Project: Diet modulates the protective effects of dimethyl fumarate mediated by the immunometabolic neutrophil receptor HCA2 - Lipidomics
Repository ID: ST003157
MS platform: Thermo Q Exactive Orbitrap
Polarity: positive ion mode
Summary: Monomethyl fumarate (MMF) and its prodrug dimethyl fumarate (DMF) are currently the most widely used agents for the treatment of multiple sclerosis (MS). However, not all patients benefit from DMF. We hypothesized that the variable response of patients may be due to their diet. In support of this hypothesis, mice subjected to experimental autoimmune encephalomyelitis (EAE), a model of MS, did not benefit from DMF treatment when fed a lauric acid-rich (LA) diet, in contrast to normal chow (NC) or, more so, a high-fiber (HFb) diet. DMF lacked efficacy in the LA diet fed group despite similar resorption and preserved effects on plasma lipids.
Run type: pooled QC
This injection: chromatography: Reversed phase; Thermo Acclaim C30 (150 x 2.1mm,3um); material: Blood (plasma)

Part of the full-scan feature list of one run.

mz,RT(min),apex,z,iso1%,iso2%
337.272,2.66,5.3e5,-,-,-
558.292,2.72,3.4e6,1,35,15
478.290,2.72,3.1e6,-,-,-
802.484,2.72,1.2e6,-,-,-
1023.634,2.72,1.2e6,-,-,-
887.320,2.72,1.0e6,-,-,-
642.242,2.72,5.7e5,-,-,-
822.015,2.72,5.4e5,-,-,-
838.026,2.72,5.1e5,-,-,-
958.846,2.72,4.1e5,-,-,-
834.533,2.72,3.7e5,-,-,-
574.256,2.72,3.1e5,-,-,-
610.306,2.77,1.6e6,1,22,-
909.301,2.77,7.9e5,-,-,-
810.508,2.77,6.3e5,-,-,-
854.532,2.77,5.6e5,3,202,-
881.801,2.77,5.2e5,-,-,-
810.841,2.77,4.2e5,-,-,-
881.045,2.77,3.9e5,2,122,-
256.298,2.77,3.2e5,-,-,-
1081.336,2.77,3.0e5,-,-,-
844.279,2.79,6.0e5,-,-,-
825.515,2.79,5.6e5,-,-,-
903.815,2.79,5.2e5,-,-,-
536.296,2.79,3.3e5,-,-,-
1140.706,2.79,2.2e5,-,-,-
508.337,2.83,4.9e6,1,28,-
530.319,2.83,8.1e5,-,-,-
723.710,2.83,7.5e5,-,-,-
822.266,2.83,6.5e5,2,81,-
833.273,2.83,6.4e5,-,-,-
732.805,2.83,4.9e5,-,-,-
893.557,2.83,4.5e5,-,-,-
859.535,2.83,4.2e5,-,-,-
920.245,2.83,3.2e5,-,-,-
866.542,2.83,2.9e5,-,-,-
1037.649,2.87,3.7e6,1,70,-
778.241,2.87,1.5e6,1,32,-
767.235,2.87,1.3e6,2,68,-
789.247,2.87,1.1e6,2,70,-
800.254,2.87,8.6e5,1,43,-
800.505,2.87,8.4e5,2,49,-
822.518,2.87,8.0e5,-,-,-
688.444,2.87,7.6e5,3,105,-
777.990,2.87,7.0e5,-,-,-
788.997,2.87,6.5e5,2,137,-
723.963,2.87,5.7e5,-,-,-
833.022,2.87,4.0e5,2,96,-
919.909,2.87,4.0e5,-,-,-
747.480,2.87,3.8e5,-,-,-
949.595,2.87,3.7e5,-,-,-
717.796,2.87,3.7e5,3,139,-
1051.988,2.87,3.4e5,-,-,-
1003.300,2.87,2.7e5,-,-,-
509.262,2.90,2.4e6,1,25,-
400.340,2.90,2.0e6,1,28,-
756.228,2.90,1.4e6,2,57,-
528.342,2.90,1.3e6,-,-,-
778.492,2.90,1.2e6,-,-,-
659.094,2.90,1.1e6,3,84,-
1113.678,2.90,9.4e5,1,57,-
811.260,2.90,7.8e5,2,64,-
584.308,2.90,7.0e5,-,-,-
703.119,2.90,6.6e5,3,108,-
885.297,2.90,6.0e5,1,53,-
890.561,2.90,5.2e5,-,-,-
1131.649,2.90,5.2e5,-,-,-
552.342,2.90,5.0e5,-,-,-
608.308,2.90,4.4e5,-,-,-
894.226,2.90,4.3e5,-,-,-
1155.653,2.90,3.9e5,-,-,-
636.322,2.90,3.8e5,-,-,-
934.247,2.90,3.6e5,-,-,-
1002.139,2.90,3.0e5,2,188,-
533.261,2.95,1.2e6,-,-,-
722.958,2.95,1.1e6,2,123,-
755.977,2.95,9.6e5,2,103,-
673.770,2.95,8.9e5,3,78,-
846.869,2.95,4.7e5,-,-,-
674.774,2.95,3.9e5,-,-,-
993.285,2.95,3.1e5,-,-,-
964.270,2.95,2.3e5,-,-,-
943.258,2.99,2.0e6,3,166,-
745.221,2.99,1.7e6,2,53,-
734.215,2.99,1.5e6,2,44,-
712.202,2.99,1.5e6,2,50,-
957.933,2.99,1.4e6,3,185,-
987.619,2.99,1.1e6,-,-,-
958.936,2.99,1.1e6,3,95,-
744.971,2.99,9.0e5,2,140,-
644.419,2.99,8.5e5,3,110,-
872.228,2.99,6.3e5,-,-,-
879.551,2.99,6.1e5,-,-,-
678.932,2.99,5.5e5,-,-,-
778.743,2.99,5.5e5,2,91,-
875.883,2.99,5.4e5,-,-,-
869.881,3.04,4.6e6,3,145,-
869.560,3.04,2.2e6,2,75,-
712.453,3.04,2.1e6,-,-,-
891.573,3.04,1.9e6,2,86,-
847.546,3.04,1.6e6,2,84,-
915.920,3.04,1.5e6,-,-,-
723.208,3.04,1.5e6,1,59,-
734.466,3.04,1.5e6,2,47,-
701.196,3.04,1.5e6,2,50,-
972.608,3.04,1.4e6,3,117,-
701.447,3.04,1.4e6,-,-,-
871.894,3.04,1.3e6,-,-,-
827.196,3.04,1.2e6,-,-,-
913.587,3.04,1.2e6,2,98,-
629.743,3.04,1.2e6,-,-,-
733.964,3.04,1.0e6,1,71,-
700.945,3.04,9.8e5,1,39,-
959.946,3.04,9.0e5,-,-,-
615.402,3.04,8.6e5,-,-,-
935.598,3.04,7.5e5,-,-,-
905.571,3.04,6.9e5,-,-,-
831.859,3.04,4.8e5,-,-,-
842.879,3.04,4.6e5,-,-,-
899.232,3.08,4.5e6,3,130,-
884.556,3.08,4.4e6,3,135,-
913.907,3.08,4.3e6,3,98,-
534.293,3.08,2.7e6,1,31,-
928.582,3.08,2.7e6,3,134,-
426.355,3.08,2.5e6,-,-,-
781.829,3.08,1.9e6,1,42,-
1047.644,3.08,1.5e6,-,-,-
586.307,3.08,1.5e6,-,-,-
825.535,3.08,1.4e6,2,134,-
864.207,3.08,1.4e6,3,103,-
679.182,3.08,1.1e6,-,-,-
803.520,3.08,1.1e6,2,102,-
1044.580,3.08,9.5e5,-,-,-
778.994,3.08,9.4e5,2,96,-
768.494,3.08,9.0e5,-,-,-
916.254,3.08,7.8e5,-,-,-
863.321,3.08,7.8e5,-,-,-
878.882,3.08,7.6e5,3,98,-
908.568,3.08,7.2e5,-,-,-
781.507,3.08,7.2e5,2,140,-
805.840,3.08,6.9e5,3,85,-
957.612,3.08,6.2e5,2,84,-
893.892,3.08,6.2e5,-,-,-
1081.637,3.14,5.0e6,1,56,21
840.530,3.14,4.4e6,3,130,-
855.205,3.14,4.2e6,3,134,-
825.855,3.14,3.9e6,3,95,-
1029.624,3.14,3.0e6,1,68,30
1296.311,3.14,2.6e6,-,-,-
765.984,3.14,2.5e6,2,87,-
1274.325,3.14,2.4e6,2,159,-
1026.658,3.14,2.4e6,2,99,-
1003.655,3.14,1.9e6,-,-,-
711.951,3.14,1.3e6,1,51,-
1056.639,3.14,1.3e6,-,-,-
690.189,3.14,1.3e6,2,72,-
313.272,3.14,1.2e6,-,-,-
1287.330,3.14,9.4e5,-,-,-
1061.156,3.14,9.3e5,-,-,-
973.612,3.14,9.1e5,3,91,-
1071.608,3.14,9.0e5,-,-,-
849.530,3.14,8.9e5,3,178,-
767.153,3.14,8.7e5,3,218,-
667.926,3.14,7.4e5,2,69,-
679.434,3.14,7.3e5,-,-,-
827.867,3.14,7.3e5,-,-,-
923.242,3.14,6.7e5,-,-,-
1186.243,3.14,6.4e5,-,-,-
668.176,3.14,6.3e5,-,-,-
1120.203,3.14,6.0e5,-,-,-
1149.626,3.14,5.5e5,-,-,-
865.546,3.14,5.5e5,-,-,-
960.281,3.14,5.1e5,-,-,-
759.494,3.14,4.3e5,-,-,-
1534.996,3.18,3.7e6,1,95,45
496.368,3.18,3.3e6,-,-,-
811.180,3.18,2.6e6,3,116,-
796.505,3.18,1.8e6,3,170,-
834.855,3.18,1.0e6,3,124,-
820.181,3.18,8.3e5,3,116,-
1082.146,3.18,5.9e5,-,-,-
790.829,3.18,5.4e5,3,128,-
1030.682,3.18,5.0e5,-,-,-
454.291,3.23,3.5e6,-,-,-
1107.653,3.23,2.7e6,1,61,-
1561.013,3.23,2.5e6,-,-,-
782.163,3.23,1.8e6,-,-,-
1052.672,3.23,1.7e6,-,-,-
1090.688,3.23,1.5e6,1,53,-
1055.636,3.23,1.2e6,-,-,-
782.497,3.23,1.1e6,-,-,-
680.444,3.23,7.4e5,-,-,-
1054.173,3.23,6.6e5,-,-,-
792.177,3.23,6.3e5,-,-,-
738.137,3.23,5.1e5,3,86,-
528.390,3.28,4.9e6,-,-,-
1133.668,3.28,2.6e6,1,53,-
511.387,3.28,1.7e6,-,-,-
492.306,3.28,1.3e6,-,-,-
523.398,3.28,1.1e6,-,-,-
805.505,3.28,1.1e6,1,45,-
889.337,3.28,1.0e6,-,-,-
752.479,3.28,8.7e5,3,135,-
1097.617,3.28,8.2e5,1,103,-
1141.715,3.28,7.0e5,-,-,-
867.355,3.28,4.8e5,-,-,-
560.309,3.34,2.8e6,1,23,-
733.143,3.34,2.3e6,3,122,-
747.819,3.34,1.9e6,3,111,-
612.322,3.34,1.4e6,-,-,-
762.494,3.34,1.3e6,3,89,-
1024.660,3.34,1.2e6,2,110,-
777.169,3.34,7.5e5,3,140,-
309.277,3.34,7.1e5,-,-,-
915.053,3.34,6.8e5,-,-,-
665.771,3.34,6.2e5,3,131,-
911.318,3.34,5.4e5,-,-,-
776.158,3.34,5.0e5,-,-,-
689.117,3.39,5.4e6,3,112,-
703.793,3.39,4.5e6,3,109,-
540.364,3.39,4.3e6,1,25,-
718.468,3.39,3.4e6,3,123,-
480.307,3.39,2.4e6,1,25,-
487.351,3.39,2.1e6,-,-,-
1002.650,3.39,1.9e6,-,-,-
892.538,3.39,1.1e6,2,111,-
879.573,3.39,9.2e5,2,110,-
651.095,3.39,8.4e5,3,70,-
621.743,3.39,8.3e5,3,70,-
636.420,3.39,8.2e5,3,60,-
862.011,3.39,7.7e5,2,84,-
884.023,3.39,6.6e5,2,68,-
607.068,3.39,6.2e5,-,-,-
1046.669,3.39,5.0e5,-,-,-
924.603,3.39,3.5e5,-,-,-
946.113,3.39,3.4e5,-,-,-
972.121,3.39,2.7e5,-,-,-
980.634,3.43,2.2e6,2,123,-
848.512,3.43,1.6e6,2,85,-
870.525,3.43,1.5e6,2,74,-
817.985,3.43,1.2e6,2,79,-
857.559,3.43,1.1e6,2,99,-
839.998,3.43,1.0e6,2,79,-
902.088,3.43,6.1e5,2,63,-
562.346,3.43,5.9e5,-,-,-
828.601,3.43,2.5e5,-,-,-
787.459,3.43,2.1e5,2,90,-
958.620,3.48,4.0e6,2,99,-
570.351,3.48,3.0e6,1,31,-
480.343,3.48,1.9e6,1,25,-
826.497,3.48,1.8e6,2,71,-
804.486,3.48,1.4e6,2,83,-
795.972,3.48,1.2e6,2,63,-
835.548,3.48,1.1e6,2,96,-
884.068,3.48,1.0e6,1,42,-
813.534,3.48,9.2e5,2,110,-
773.959,3.48,8.6e5,2,85,-
906.081,3.48,8.1e5,2,84,-
751.946,3.48,6.8e5,2,65,-
928.093,3.48,6.3e5,1,58,-
511.278,3.48,5.5e5,-,-,-
760.460,3.48,4.9e5,2,91,-
950.608,3.48,4.5e5,2,83,-
592.727,3.48,4.1e5,3,78,-
740.550,3.48,2.9e5,-,-,-
784.575,3.48,2.9e5,1,39,-
913.081,3.48,2.6e5,-,-,-
765.446,3.48,2.4e5,-,-,-
872.627,3.48,2.2e5,-,-,-
639.750,3.48,1.7e5,-,-,-
956.560,3.48,1.7e5,-,-,-
502.325,3.48,1.6e5,-,-,-
934.590,3.48,1.5e5,-,-,-
302.019,3.48,1.2e5,-,-,-
615.741,3.53,5.6e6,3,103,-
601.065,3.53,4.0e6,3,97,-
862.055,3.53,1.1e6,2,106,-
782.472,3.53,8.8e5,2,102,-
791.522,3.53,6.4e5,2,99,-
625.075,3.53,3.5e5,-,-,-
1326.779,3.53,3.0e5,1,75,-
595.390,3.53,2.5e5,-,-,-
890.566,3.53,2.2e5,-,-,-
1370.804,3.53,1.6e5,1,102,-
1414.829,3.53,1.6e5,-,-,-
873.545,3.53,1.2e5,-,-,-
586.390,3.58,2.4e6,3,92,-
840.042,3.58,1.3e6,1,50,-
769.508,3.58,5.7e5,2,64,-
1282.754,3.58,3.7e5,1,73,33
598.385,3.58,3.6e5,-,-,-
389.972,3.58,3.0e5,-,-,-
729.933,3.58,2.5e5,2,69,-
738.448,3.58,1.9e5,2,67,-
847.041,3.58,1.5e5,-,-,-
457.960,3.58,1.3e5,-,-,-
532.336,3.62,2.8e6,1,33,5
796.016,3.62,1.6e6,1,40,8
818.029,3.62,1.5e6,2,101,-
571.715,3.62,1.2e6,3,100,-
774.003,3.62,1.2e6,2,75,-
473.263,3.62,8.9e5,1,22,-
557.039,3.62,5.4e5,3,69,-
492.344,3.62,4.4e5,1,32,-
1238.727,3.62,4.2e5,1,61,30
445.268,3.62,4.1e5,-,-,-
747.496,3.62,3.4e5,2,83,-
632.169,3.62,3.0e5,1,47,-
797.521,3.62,2.3e5,2,53,-
725.482,3.62,2.1e5,-,-,-
600.324,3.62,1.9e5,-,-,-
788.005,3.62,1.7e5,-,-,-
438.297,3.62,1.6e5,-,-,-
829.017,3.62,1.6e5,2,106,-
1177.676,3.62,1.6e5,-,-,-
548.312,3.62,1.5e5,-,-,-
824.527,3.62,1.4e5,-,-,-
809.516,3.62,1.2e5,-,-,-
807.005,3.62,1.2e5,2,110,-
1326.868,3.62,1.1e5,-,-,-
760.504,3.67,3.8e6,2,90,-
738.491,3.67,2.2e6,2,84,-
751.991,3.67,6.7e5,2,74,-
1194.703,3.67,4.5e5,1,65,20
1106.651,3.67,2.5e5,-,-,-
729.978,3.67,2.5e5,2,85,-
1151.682,3.67,2.2e5,-,-,-
371.362,3.67,2.1e5,-,-,-
657.203,3.67,2.1e5,-,-,-
1062.625,3.67,1.9e5,1,54,-
703.472,3.67,1.5e5,-,-,-
1133.650,3.67,1.5e5,-,-,-
542.365,3.67,1.5e5,3,135,-
631.162,3.67,1.3e5,-,-,-
508.376,3.70,4.7e6,1,31,4
676.234,3.70,1.1e6,1,44,-
716.479,3.70,1.0e6,2,86,-
530.358,3.70,5.5e5,1,31,-
614.181,3.70,5.1e5,1,41,-
684.164,3.70,2.8e5,1,45,-
471.284,3.70,2.2e5,-,-,-
698.216,3.70,1.6e5,1,48,-
369.384,3.70,1.2e5,-,-,-
536.371,3.74,2.0e6,1,30,7
694.466,3.74,6.2e5,2,74,-
558.353,3.74,3.2e5,1,32,-
583.324,3.74,2.3e5,-,-,-
645.299,3.74,2.3e5,-,-,-
706.146,3.74,2.2e5,1,36,-
623.316,3.74,2.1e5,-,-,-
601.334,3.74,1.9e5,-,-,-
556.397,3.74,1.9e5,1,31,-
656.169,3.74,1.2e5,-,-,-
914.916,3.74,1.2e5,-,-,-
554.176,3.76,2.1e6,1,47,30
371.101,3.76,1.9e6,1,28,17
355.070,3.76,8.2e5,1,29,16
559.131,3.76,6.2e5,1,53,-
672.453,3.76,3.0e5,2,71,-
415.127,3.76,2.3e5,-,-,-
519.139,3.76,1.7e5,-,-,-
650.941,3.76,1.3e5,-,-,-
447.248,3.79,2.4e5,1,25,-
537.150,3.79,1.5e5,-,-,-
871.226,3.79,1.3e5,-,-,-
478.439,3.81,1.4e5,-,-,-
428.373,3.84,1.2e6,1,28,-
650.439,3.84,9.8e5,1,33,11
574.387,3.84,9.1e5,1,39,7
1161.523,3.84,3.9e5,1,91,-
631.330,3.84,3.6e5,-,-,-
744.298,3.84,2.1e5,-,-,-
596.367,3.84,2.1e5,1,40,-
811.855,3.84,1.4e5,3,85,-
534.390,3.84,1.2e5,-,-,-
758.313,3.84,1.1e5,-,-,-
672.421,3.87,3.4e5,1,45,-
818.302,3.87,3.3e5,1,44,-
896.575,3.87,3.2e5,-,-,-
472.338,3.87,2.1e5,-,-,-
696.344,3.87,1.6e5,-,-,-
760.579,3.87,1.4e5,-,-,-
676.309,3.87,1.3e5,-,-,-
705.290,3.87,1.3e5,-,-,-
782.567,3.87,1.2e5,-,-,-
786.600,3.87,1.2e5,1,52,-
981.325,3.87,1.1e5,-,-,-
648.278,3.87,1.1e5,-,-,-
454.389,3.90,2.1e5,-,-,-
862.518,3.90,1.8e5,1,40,-
751.319,3.90,1.6e5,-,-,-
600.402,3.93,7.1e5,-,-,-
614.340,3.96,3.8e6,1,34,-
256.299,3.96,3.4e5,-,-,-
808.032,3.99,5.1e6,2,77,-
524.403,3.99,5.0e6,1,26,-
1103.707,3.99,4.8e6,2,131,-
1366.393,3.99,4.7e6,-,-,-
562.326,3.99,4.3e6,1,29,9
1085.686,3.99,3.1e6,1,58,33
